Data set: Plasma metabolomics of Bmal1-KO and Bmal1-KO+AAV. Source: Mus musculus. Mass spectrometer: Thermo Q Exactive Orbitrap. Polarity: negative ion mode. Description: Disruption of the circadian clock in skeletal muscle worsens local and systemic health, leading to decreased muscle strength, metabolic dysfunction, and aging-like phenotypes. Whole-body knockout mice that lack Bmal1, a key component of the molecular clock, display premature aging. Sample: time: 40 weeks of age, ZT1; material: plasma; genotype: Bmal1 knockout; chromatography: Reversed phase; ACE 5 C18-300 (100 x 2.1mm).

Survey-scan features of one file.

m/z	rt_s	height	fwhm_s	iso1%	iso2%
218.997	516	1.4e5	3	9	-
403.197	516	1.2e5	3	22	-
270.096	516	2.1e5	2	12	-
197.045	516	1.1e5	2	10	-
187.097	517	1.2e5	18	12	-
411.238	517	1.5e5	3	27	-
150.989	517	9.4e4	3	-	-
258.038	517	2.1e5	3	12	-
222.077	517	1.0e5	3	14	-
269.139	517	9.4e4	3	16	-
183.066	518	5.0e5	3	11	-
102.956	518	1.7e5	25	-	-
248.960	519	2.4e5	24	-	-
125.061	519	1.6e5	3	10	-
239.092	519	1.2e5	3	11	-
430.208	520	3.0e5	2	22	-
169.051	520	2.9e5	3	10	-
219.124	520	1.2e5	4	-	-
174.002	520	1.1e5	17	-	-
165.056	520	5.4e5	2	10	-
190.928	520	3.6e5	3	3	-
146.938	520	3.6e5	3	-	-
308.072	520	2.4e5	3	11	-
160.842	520	2.3e5	1	-	-
162.839	520	1.9e5	1	-	-
230.057	520	1.9e5	3	11	-
284.111	520	1.5e5	1	-	-
248.005	520	1.0e5	2	-	-
257.075	520	1.6e5	1	-	-
257.934	520	9.3e4	2	-	-
427.169	521	6.2e5	2	18	4
322.051	521	5.3e5	4	12	-
345.203	521	3.1e5	2	19	-
367.184	521	2.4e5	2	21	-
74.024	521	1.9e5	2	-	-
71.013	521	1.8e5	2	-	-
302.055	521	1.5e5	3	-	-
128.108	521	1.2e5	3	-	-
159.102	521	1.0e5	4	-	-
487.154	521	9.0e5	2	21	-
114.019	521	6.3e5	2	-	-
290.041	521	2.4e5	3	7	30
509.136	521	1.7e5	2	-	-
449.151	521	1.2e5	2	31	-
442.078	521	1.1e5	2	28	-
316.033	522	1.4e5	3	-	-
366.118	522	1.4e5	2	22	-
390.039	522	9.7e4	4	-	-
90.027	522	1.2e5	10	-	-
254.994	522	1.6e5	3	9	-
192.066	523	1.2e5	2	12	-
195.064	524	5.8e5	3	9	-
107.050	524	4.5e5	3	8	-
219.027	524	2.6e5	2	11	-
263.052	524	1.5e5	3	16	-
127.050	524	3.4e5	2	-	-
233.139	524	2.4e5	2	12	-
145.087	524	5.8e5	3	8	-
175.097	525	2.8e5	3	9	-
213.074	525	9.6e4	3	-	-
336.072	525	7.0e5	3	17	2
193.035	525	3.2e5	3	6	-
249.088	526	4.6e5	3	13	-
190.051	526	9.8e4	3	12	-
347.134	526	1.4e5	3	16	-
325.092	527	1.5e5	2	16	-
201.113	528	2.6e5	3	12	-
277.032	528	8.8e5	3	13	2
345.020	528	1.3e5	3	15	-
294.023	528	1.2e5	3	13	-
321.059	528	9.9e4	3	13	-
171.103	530	6.1e5	3	10	-
239.090	530	2.4e5	3	8	-
217.108	530	2.1e5	3	11	-
192.066	530	7.1e5	3	10	-
285.098	531	1.2e5	4	13	-
146.961	531	9.5e4	120	-	-
347.171	532	9.6e4	3	22	-
159.102	532	2.6e5	3	9	-
431.098	532	2.0e5	3	23	4
162.023	532	1.1e5	3	-	-
244.118	532	1.4e5	3	12	-
303.108	532	1.3e5	3	15	8
329.027	532	2.2e5	3	16	6
221.006	532	1.2e5	4	11	-
145.087	533	4.6e5	5	8	-
288.994	533	1.1e5	5	13	-
203.002	534	7.1e5	3	8	5
217.108	534	5.6e5	3	11	-
190.051	534	2.4e5	3	12	-
172.040	534	2.4e5	3	13	-
247.155	534	1.2e5	3	14	-
322.096	534	9.3e4	2	17	-
147.045	535	2.8e5	3	10	-
301.030	535	1.2e5	3	12	-
223.014	535	1.0e5	3	10	30
277.069	535	9.4e4	3	16	-
171.066	535	6.5e5	6	9	-
409.223	535	1.4e5	3	29	-
549.161	536	1.9e5	3	31	8
274.069	537	7.7e5	3	12	2
342.056	537	1.0e5	3	15	-
164.072	537	9.8e4	3	-	-
218.996	537	1.2e5	3	10	-
96.969	538	9.5e4	56	-	-
243.087	540	1.3e5	3	12	-
139.022	541	3.2e5	3	7	11
188.035	541	2.8e5	3	13	-
116.050	541	1.8e5	3	-	-
337.142	541	1.1e5	3	17	-
253.071	541	9.3e4	3	12	-
233.043	541	1.5e5	3	13	-
224.999	542	1.1e5	54	-	-
157.012	542	4.7e5	41	-	-
201.113	542	2.8e5	3	12	-
299.065	542	1.9e5	2	15	-
549.161	542	5.0e5	2	29	6
216.124	543	6.5e5	3	11	-
690.381	543	1.1e5	3	80	-
222.023	543	1.9e5	3	-	-
189.113	543	1.1e5	3	12	-
304.080	544	2.4e5	3	14	-
175.097	544	2.2e5	3	11	-
135.045	544	9.8e4	3	-	-
252.009	544	1.2e5	4	-	-
289.165	545	1.6e5	3	16	-
321.005	545	1.6e5	3	13	-
179.035	545	8.0e5	3	10	-
247.022	545	1.2e5	3	14	-
115.076	546	1.8e5	3	7	-
184.098	546	1.7e5	3	11	-
129.976	546	9.8e4	39	-	-
431.098	546	1.1e5	3	22	-
119.050	547	1.8e5	3	9	-
165.055	547	4.1e5	3	9	-
194.046	547	1.3e5	3	13	-
171.103	548	2.1e5	3	12	-
271.082	548	1.7e5	3	12	-
245.139	548	1.4e5	4	18	-
247.155	548	1.1e5	3	17	-
212.002	549	1.8e5	3	8	5
141.092	549	1.4e5	3	10	-
189.113	549	1.4e5	3	11	-
151.040	549	1.1e5	5	9	-
185.082	549	2.6e5	4	10	-
186.113	550	3.1e5	3	10	-
219.064	550	1.3e5	3	11	-
259.028	550	1.0e5	3	10	-
234.974	551	2.4e5	5	8	9
343.139	551	1.1e5	2	18	-
281.114	551	2.1e5	3	15	-
241.039	551	1.2e5	3	-	-
295.082	552	2.5e5	2	16	-
181.054	552	3.3e5	3	7	5
203.129	553	2.6e5	2	13	-
342.056	553	2.1e5	2	15	-
264.040	553	1.3e5	2	13	29
413.171	553	9.7e4	2	22	-
320.135	553	1.2e5	3	-	-
157.087	554	2.6e5	3	9	-
218.979	555	1.1e5	3	9	11
215.002	556	2.8e5	5	9	-
209.045	556	9.6e4	3	-	-
316.947	556	1.1e5	39	-	-
199.097	558	2.0e5	4	12	-
235.102	558	1.6e5	3	16	-
234.096	558	1.8e5	2	-	-
232.994	558	1.3e5	3	9	9
231.077	558	1.6e5	3	17	-
206.952	558	1.2e5	3	-	-
243.087	559	5.5e5	3	11	-
174.056	559	2.0e5	3	19	-
190.051	559	1.1e5	3	11	-
189.113	559	1.1e5	4	11	-
335.125	559	9.6e4	3	17	-
324.000	560	1.4e5	3	18	10
203.129	560	2.4e5	3	11	-
232.022	560	1.8e5	3	11	-
336.143	561	1.7e5	2	16	-
248.112	561	9.3e4	3	27	-
313.080	561	3.2e5	3	16	3
319.130	562	1.9e5	2	-	-
252.135	562	2.2e5	4	15	-
266.994	562	2.5e5	2	12	-
229.017	563	2.8e5	3	10	-
119.050	563	2.6e5	3	10	-
217.017	563	2.1e5	3	12	-
173.118	563	1.3e5	3	-	-
334.982	563	1.0e5	3	-	-
277.066	563	2.6e5	3	13	-
198.113	563	1.7e5	3	11	-
237.040	563	9.8e4	3	19	-
271.049	563	9.6e4	2	-	-
125.097	563	1.5e5	3	9	-
414.153	563	1.9e5	2	20	-
392.171	563	1.1e5	2	22	-
431.122	564	4.7e5	2	27	5
409.140	564	3.6e5	2	25	6
262.025	564	2.7e5	3	14	28
334.025	564	1.3e5	2	-	-
